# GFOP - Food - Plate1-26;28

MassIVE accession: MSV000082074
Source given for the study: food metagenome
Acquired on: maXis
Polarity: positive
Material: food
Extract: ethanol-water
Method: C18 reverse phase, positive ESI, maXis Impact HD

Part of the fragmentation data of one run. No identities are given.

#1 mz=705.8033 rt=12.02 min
productMz = { 705.8032, 703.5510, 321.2388, 641.5176, 503.3701, 383.3196, 690.1288, 703.4167, 510.3295, 475.2902 };
abundance = { 100, 56, 17, 12, 10, 7, 7, 7, 6, 6 };

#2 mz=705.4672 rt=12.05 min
productMz = { 705.4677, 703.5496, 703.4942, 321.2401, 452.2873, 423.2646, 559.4307, 607.3978, 356.2250 };
abundance = { 100, 40, 10, 8, 6, 5, 4, 3, 3 };

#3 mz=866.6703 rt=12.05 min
productMz = { 866.6706, 864.0772, 863.5818, 864.5614, 761.4136, 802.5359, 784.4976 };
abundance = { 100, 2, 1, 1, 1, 1, 1 };

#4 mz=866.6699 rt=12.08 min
productMz = { 866.6733, 863.5676, 864.0792 };
abundance = { 100, 2, 1 };

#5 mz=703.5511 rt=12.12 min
productMz = { 703.5482, 321.2409, 503.3688, 452.2885, 701.4222, 322.2374, 383.3112, 690.8038, 417.2513, 423.2619 };
abundance = { 100, 21, 10, 8, 8, 8, 6, 6, 6, 5 };

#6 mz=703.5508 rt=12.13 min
productMz = { 703.5474, 321.2393, 503.3715, 690.1356, 559.4301, 690.4714, 701.5346, 690.8058, 383.3138, 510.3250 };
abundance = { 100, 24, 10, 8, 7, 6, 6, 6, 6, 6 };

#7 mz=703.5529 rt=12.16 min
productMz = { 703.5506, 503.3732, 321.2364, 322.2432, 559.4454, 383.3189, 690.8034, 521.4588 };
abundance = { 100, 13, 13, 7, 7, 6, 5, 5 };

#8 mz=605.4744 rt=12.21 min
productMz = { 605.4780, 383.3183, 405.3013, 439.3789, 384.3192, 603.4257, 406.2941, 440.3805, 462.3597 };
abundance = { 100, 27, 9, 7, 6, 5, 5, 5, 4 };

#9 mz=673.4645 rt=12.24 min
productMz = { 605.4742, 606.4806, 383.3192, 405.2986, 607.4806, 439.3791, 461.3584, 384.3136, 183.1737 };
abundance = { 100, 44, 14, 12, 8, 5, 4, 3, 3 };

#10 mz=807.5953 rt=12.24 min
productMz = { 807.5987, 523.3306, 605.4745, 158.9645, 525.3398, 226.9520, 524.3278, 804.5505 };
abundance = { 100, 8, 6, 6, 6, 3, 3, 3 };

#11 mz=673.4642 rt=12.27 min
productMz = { 605.4785, 606.4800, 383.3156, 405.2982, 439.3817, 461.3561, 605.4167, 607.4826, 406.3038, 127.1080 };
abundance = { 100, 49, 14, 12, 9, 8, 8, 8, 5, 5 };

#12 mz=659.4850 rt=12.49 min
productMz = { 591.4979, 592.4995, 593.5013, 90.9778, 405.2979, 551.5093 };
abundance = { 100, 43, 7, 7, 5, 4 };

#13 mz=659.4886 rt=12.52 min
productMz = { 591.4983, 592.5006, 593.5007, 90.9762, 383.3143 };
abundance = { 100, 41, 8, 7, 4 };

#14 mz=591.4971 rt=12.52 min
productMz = { 591.4980, 589.4388, 589.3914 };
abundance = { 100, 5, 5 };

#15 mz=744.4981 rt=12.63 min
productMz = { 744.4932, 600.5068, 741.4467, 742.4490, 603.5319, 461.2070, 741.5180, 578.5266, 601.5057, 729.1542 };
abundance = { 100, 46, 32, 19, 18, 15, 11, 8, 7, 6 };

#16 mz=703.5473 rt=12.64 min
productMz = { 703.5475, 265.1784, 503.3655, 461.3727, 293.2160, 701.4202, 311.2219, 439.3872, 504.3832 };
abundance = { 100, 14, 10, 6, 5, 5, 4, 4, 4 };

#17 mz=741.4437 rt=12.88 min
productMz = { 741.4458, 461.2028, 739.4273, 599.5043, 600.5151, 164.0092, 462.2097, 577.5223, 459.1872, 124.9390 };
abundance = { 100, 53, 40, 35, 14, 13, 13, 10, 9, 8 };

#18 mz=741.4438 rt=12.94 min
productMz = { 741.4461, 461.2040, 599.5052, 739.4257, 600.5077, 462.2100, 164.0082, 142.9493, 577.5184, 124.9368 };
abundance = { 100, 45, 38, 34, 14, 10, 10, 9, 8, 8 };

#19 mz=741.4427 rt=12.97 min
productMz = { 741.4449, 461.2037, 739.4344, 599.5045, 462.2091, 600.5064, 164.0083, 577.5211, 697.4728, 603.5316 };
abundance = { 100, 40, 34, 31, 14, 13, 10, 9, 7, 7 };

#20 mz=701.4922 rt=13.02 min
productMz = { 633.5063, 634.5108, 635.5143, 411.3524, 433.3252, 439.3794, 440.3826, 698.9500, 461.3630, 412.3607 };
abundance = { 100, 36, 12, 10, 8, 5, 5, 4, 4, 3 };
